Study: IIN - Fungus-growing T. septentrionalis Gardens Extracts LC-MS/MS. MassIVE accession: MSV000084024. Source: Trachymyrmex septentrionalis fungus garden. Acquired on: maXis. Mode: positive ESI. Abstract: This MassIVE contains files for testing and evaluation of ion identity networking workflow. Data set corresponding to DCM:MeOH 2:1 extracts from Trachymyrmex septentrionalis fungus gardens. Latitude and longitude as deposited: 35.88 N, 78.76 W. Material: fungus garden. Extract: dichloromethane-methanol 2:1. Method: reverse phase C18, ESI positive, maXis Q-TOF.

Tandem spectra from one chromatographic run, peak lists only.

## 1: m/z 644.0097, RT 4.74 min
m/z,интенсивность
158.1048,533
158.9633,478
173.0968,461
229.1161,470
318.1891,508
361.0717,555
455.9787,436
602.0286,936
603.0341,567
644.0142,999

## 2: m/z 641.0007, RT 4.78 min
m/z,интенсивность
115.9618,263
205.1358,233
229.1253,230
253.2488,235
268.1748,235
291.0030,280
325.0311,270
362.0791,245
446.7699,280
602.0332,999

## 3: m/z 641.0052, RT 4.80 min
m/z,интенсивность
123.0790,168
309.9988,172
359.2071,176
369.1552,163
369.2343,155
416.9546,168
472.6636,168
602.0245,999
622.0073,161
622.9517,188

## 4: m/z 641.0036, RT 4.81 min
m/z,интенсивность
121.1005,134
137.0503,132
145.1005,131
157.1096,137
185.0769,158
221.1191,170
243.1186,142
319.9930,164
579.2484,134
602.0272,999

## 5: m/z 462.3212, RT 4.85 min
m/z,интенсивность
227.1861,164
231.1173,189
231.1479,188
242.0566,169
284.1435,169
301.1251,163
303.0549,173
387.2724,178
403.1614,178
462.3263,999

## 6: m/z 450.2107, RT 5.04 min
m/z,интенсивность
152.1067,209
158.1078,231
178.1025,215
188.1438,999
194.0942,327
209.1216,270
210.1292,430
330.1675,463
390.1929,594
450.2148,958

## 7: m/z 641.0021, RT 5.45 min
m/z,интенсивность
210.0802,366
229.1162,334
231.1640,378
320.9916,338
438.1976,594
541.0100,440
582.2448,346
602.0240,999
625.2631,692
638.2699,507

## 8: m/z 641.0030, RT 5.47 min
m/z,интенсивность
199.1273,438
208.1292,471
307.2477,377
371.9843,381
390.2921,410
407.0732,434
540.0054,446
579.1887,377
602.0153,999
641.0036,418

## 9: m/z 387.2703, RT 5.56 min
m/z,интенсивность
106.0727,112
123.0832,288
141.0909,256
159.0036,101
165.1026,187
170.0905,112
181.1312,131
240.0969,107
343.1657,102
387.2651,999

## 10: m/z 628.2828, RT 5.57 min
m/z,интенсивность
197.1260,189
507.2486,302
508.2343,237
559.2874,176
567.2616,334
568.2662,216
582.9833,221
624.0212,259
625.3815,183
628.2792,999

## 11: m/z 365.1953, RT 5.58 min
m/z,интенсивность
109.1033,182
168.1216,115
175.1480,257
211.0981,182
253.0788,127
301.1419,136
308.9641,144
320.0190,127
323.2195,331
365.1904,999

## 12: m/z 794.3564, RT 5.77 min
m/z,интенсивность
147.0767,90
292.2066,96
352.2288,108
542.2861,89
674.3135,168
675.2993,107
731.9515,96
734.3320,309
735.3495,171
794.3497,999

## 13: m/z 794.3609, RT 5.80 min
m/z,интенсивность
168.8692,347
198.1419,477
202.1721,340
205.1216,322
226.0965,431
292.2054,999
605.2269,463
707.3928,326
734.3347,431
735.3206,533

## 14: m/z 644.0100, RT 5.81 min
m/z,интенсивность
162.9812,62
185.0423,109
201.0655,60
201.9618,60
296.1270,79
602.0421,69
641.4024,999
642.2762,114
642.4112,324
644.0172,132

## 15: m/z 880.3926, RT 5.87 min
m/z,интенсивность
162.1272,103
318.2343,74
378.2423,154
438.2689,116
760.3607,124
761.3635,109
820.3757,226
821.3838,124
822.3926,78
880.3965,999

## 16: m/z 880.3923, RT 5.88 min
m/z,интенсивность
285.1433,95
318.2208,217
378.2441,90
379.2407,111
640.3266,96
700.3045,96
760.3690,110
820.3789,203
821.3627,257
880.3929,999

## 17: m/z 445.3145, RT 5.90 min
m/z,интенсивность
131.0397,119
144.0962,157
187.1535,135
189.0942,143
189.1682,137
196.1284,143
216.9005,122
221.1476,129
308.2168,119
445.3149,999

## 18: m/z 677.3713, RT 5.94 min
m/z,интенсивность
145.0998,95
157.0981,89
197.1043,89
245.1201,86
259.0758,89
294.0604,93
389.2207,93
515.3062,124
675.2916,114
677.3697,999

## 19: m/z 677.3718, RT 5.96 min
m/z,интенсивность
133.0988,182
207.0311,131
329.1087,148
340.1159,140
371.1858,145
421.2542,179
451.2075,146
549.5870,161
598.2039,166
677.3676,999

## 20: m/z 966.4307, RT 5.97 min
m/z,интенсивность
157.1048,150
175.1257,113
347.2207,124
415.2453,103
487.2079,115
542.6367,117
846.3821,163
906.3976,225
907.4130,216
966.4268,999

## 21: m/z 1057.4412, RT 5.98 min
m/z,интенсивность
287.0949,160
386.1867,187
463.7507,189
554.2414,176
612.2858,205
625.3945,163
696.5774,196
778.2784,160
997.5199,205
1057.4490,999

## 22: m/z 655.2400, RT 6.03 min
m/z,интенсивность
507.2424,474
522.1841,496
533.2356,500
551.2242,790
568.2304,999
595.2256,907
596.2314,623
611.2435,388
637.2244,390
655.2404,770

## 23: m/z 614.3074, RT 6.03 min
m/z,интенсивность
162.0545,523
180.0677,999
201.0941,157
260.0295,243
329.1297,168
337.2813,204
509.2274,146
553.2187,140
580.2761,157
596.2923,144

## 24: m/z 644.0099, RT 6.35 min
m/z,интенсивность
327.1919,201
565.2479,217
599.2737,214
611.2521,281
612.2443,202
622.0013,174
625.2538,999
626.2679,567
642.2468,208
644.0057,212

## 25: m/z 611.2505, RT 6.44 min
m/z,интенсивность
217.1218,200
505.2229,158
517.2237,999
518.2225,370
565.2548,207
567.2667,172
594.2507,160
608.2758,178
609.2708,511
611.2499,688

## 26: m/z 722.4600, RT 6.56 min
m/z,интенсивность
184.0757,999
185.0791,143
191.0805,126
335.2360,141
345.2399,143
366.1776,136
386.1789,136
551.5104,301
552.5038,189
722.4660,136

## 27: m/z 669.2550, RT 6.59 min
m/z,интенсивность
119.0888,68
385.3402,143
539.9914,76
565.2275,79
621.2411,63
622.0305,999
623.0357,161
638.2532,76
651.2415,86
669.2650,82

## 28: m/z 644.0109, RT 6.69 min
m/z,интенсивность
157.0424,376
569.2104,533
579.2693,403
582.0369,478
595.2025,738
608.2701,612
609.2894,749
623.2477,999
627.2263,461
641.2651,705

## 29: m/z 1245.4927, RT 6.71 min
m/z,интенсивность
193.0844,48
203.0978,57
214.1229,58
604.2495,54
623.2527,999
624.2619,357
625.2587,169
639.2339,56
708.8254,46
1209.0049,46

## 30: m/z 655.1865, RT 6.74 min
m/z,интенсивность
352.1550,129
595.1652,999
596.1699,414
597.1632,747
598.1628,257
599.1620,188
626.1445,196
628.1407,175
635.2461,106
655.1848,172

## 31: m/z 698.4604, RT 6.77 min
m/z,интенсивность
109.1003,83
184.0736,999
191.1476,93
222.0855,85
223.0846,112
248.1044,93
394.8596,88
517.2894,86
552.3527,84
695.4820,104

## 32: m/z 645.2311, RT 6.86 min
m/z,интенсивность
525.2249,162
551.2062,999
552.2129,510
569.2234,147
583.1732,166
595.2057,220
601.2482,149
623.2494,151
627.2163,177
645.2307,856

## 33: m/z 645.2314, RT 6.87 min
m/z,интенсивность
255.0722,96
526.2211,108
551.2098,999
552.2155,219
553.2076,107
555.2451,108
595.2053,304
601.2383,220
627.2286,160
645.2246,514

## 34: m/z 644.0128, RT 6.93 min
m/z,интенсивность
333.2392,250
554.2607,299
555.2598,237
567.2705,362
596.3036,258
597.3061,271
640.2944,567
641.2838,999
642.2654,307
642.2885,310

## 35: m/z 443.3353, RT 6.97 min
m/z,интенсивность
105.0689,79
123.1251,93
159.1171,127
161.0955,89
161.1356,111
168.1405,89
175.1507,70
225.1220,70
258.0061,67
443.3367,999

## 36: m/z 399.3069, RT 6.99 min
m/z,интенсивность
115.9586,57
123.1179,51
173.0009,52
210.9692,61
213.0067,69
286.1073,59
307.2832,66
311.9331,53
397.2404,99
399.3117,999

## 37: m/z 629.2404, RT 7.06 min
m/z,интенсивность
179.1761,85
522.2159,110
525.2249,107
533.2546,125
537.2467,140
553.2206,999
554.2142,404
583.2888,104
609.2238,85
626.2983,136

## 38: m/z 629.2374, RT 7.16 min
m/z,интенсивность
475.2173,119
477.2345,172
530.2268,96
549.2395,115
553.2205,999
554.2227,330
608.2538,166
609.2527,95
626.2673,497
627.2664,227

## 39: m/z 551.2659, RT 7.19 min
m/z,интенсивность
184.0719,224
494.2694,141
521.2609,599
522.2623,150
533.2522,301
533.2970,135
534.2628,177
549.2449,999
549.3373,319
551.2615,807

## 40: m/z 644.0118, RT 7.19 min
m/z,интенсивность
110.0596,207
367.0997,194
464.2308,235
527.2136,209
535.2378,221
581.2187,197
581.2614,374
583.2497,243
641.2979,999
642.2950,432

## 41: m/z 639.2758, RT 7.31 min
m/z,интенсивность
404.1996,177
537.2314,332
552.2367,506
554.2496,475
561.2556,515
562.2567,238
581.2747,221
582.2686,211
621.2722,217
639.2772,999

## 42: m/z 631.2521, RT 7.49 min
m/z,интенсивность
507.2316,235
537.2359,999
555.2369,248
581.2189,335
587.2662,259
587.7573,350
588.2755,248
589.2983,270
629.4008,235
631.2606,392

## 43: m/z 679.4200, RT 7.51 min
m/z,интенсивность
145.1082,76
184.0749,124
530.2266,80
535.4794,61
590.2323,72
635.2655,72
645.2240,72
677.2577,88
677.4284,77
679.4144,999

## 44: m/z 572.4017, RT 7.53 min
m/z,интенсивность
134.1060,230
241.1102,219
313.2047,243
329.1327,445
330.1499,230
390.2684,228
447.2975,999
505.3352,430
514.3151,224
570.4025,317

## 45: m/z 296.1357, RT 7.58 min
m/z,интенсивность
172.0917,212
201.0931,194
207.0774,178
221.1028,380
236.1089,999
237.1150,236
243.1221,735
244.1321,213
245.1190,775
246.1333,181

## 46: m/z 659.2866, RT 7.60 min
m/z,интенсивность
127.0779,73
339.1458,89
490.1921,100
491.1490,95
491.2079,254
492.2051,113
493.2149,80
606.2404,209
607.2508,91
659.2827,999

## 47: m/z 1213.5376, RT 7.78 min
m/z,интенсивность
591.2610,491
592.2635,202
593.2749,999
594.2772,343
595.2792,85
621.2670,80
622.2696,34

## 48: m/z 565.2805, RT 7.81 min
m/z,интенсивность
460.2256,46
461.2355,64
476.2469,46
533.2494,84
534.2556,44
537.2796,64
547.2667,331
548.2740,205
563.2756,67
565.2803,999

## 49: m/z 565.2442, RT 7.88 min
m/z,интенсивность
420.2360,171
421.2404,118
492.2161,107
493.2683,107
503.2408,313
521.2537,208
535.2701,370
536.2704,191
563.2676,932
565.2417,999

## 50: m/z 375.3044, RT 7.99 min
m/z,интенсивность
157.1041,275
209.1347,344
223.1513,298
234.1426,313
235.1495,517
236.1539,281
249.1686,999
250.1713,814
251.1767,620
375.3081,872

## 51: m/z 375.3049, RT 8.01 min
m/z,интенсивность
157.1004,291
209.1350,367
211.1495,278
223.1512,294
235.1512,880
236.1528,270
249.1674,678
250.1728,999
251.1750,518
375.2996,531

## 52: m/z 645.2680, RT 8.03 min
m/z,интенсивность
135.0954,140
137.0703,178
151.0736,153
159.1354,137
171.0086,158
364.3589,194
613.2391,165
627.2441,146
643.5703,149
645.2682,999

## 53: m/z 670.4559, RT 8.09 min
m/z,интенсивность
149.1352,61
372.2520,43
375.1027,50
393.1298,83
447.2970,49
622.0364,112
623.0397,62
667.3083,85
668.2990,72
670.4568,999

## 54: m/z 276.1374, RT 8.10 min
m/z,интенсивность
194.0800,113
216.1117,126
222.0934,154
229.0889,149
230.1163,362
237.1005,149
239.1131,376
246.1289,531
251.1187,999
260.1247,207

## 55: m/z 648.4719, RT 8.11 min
m/z,интенсивность
109.1021,531
139.0417,511
157.1200,647
175.1363,995
291.2136,567
364.3584,726
551.5204,698
568.4210,686
590.4114,999
646.2730,650

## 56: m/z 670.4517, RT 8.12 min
m/z,интенсивность
233.1881,126
311.1106,98
311.1427,117
327.1444,173
343.2136,104
393.1255,98
456.3013,121
622.0434,90
668.3331,92
670.4500,999

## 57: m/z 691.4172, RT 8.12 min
m/z,интенсивность
111.1150,259
119.0811,160
135.1188,196
165.0918,165
201.1738,172
279.1212,245
551.5037,207
673.5180,203
689.4966,330
691.4187,999

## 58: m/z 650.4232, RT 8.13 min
m/z,интенсивность
178.0623,225
284.1475,282
364.3590,273
396.2652,226
396.2856,215
478.2822,230
568.4136,259
590.4043,999
594.2869,225
650.4188,366

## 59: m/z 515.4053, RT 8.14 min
m/z,интенсивность
127.1010,144
161.1303,189
176.1453,130
177.0964,152
185.0267,131
194.1022,117
330.2506,125
347.1715,144
483.3287,117
515.4060,999

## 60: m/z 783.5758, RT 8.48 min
m/z,интенсивность
151.1355,48
184.0774,102
301.1458,69
375.3555,48
391.2813,64
393.3003,999
394.3059,180
413.2675,731
414.2705,259
526.1333,46
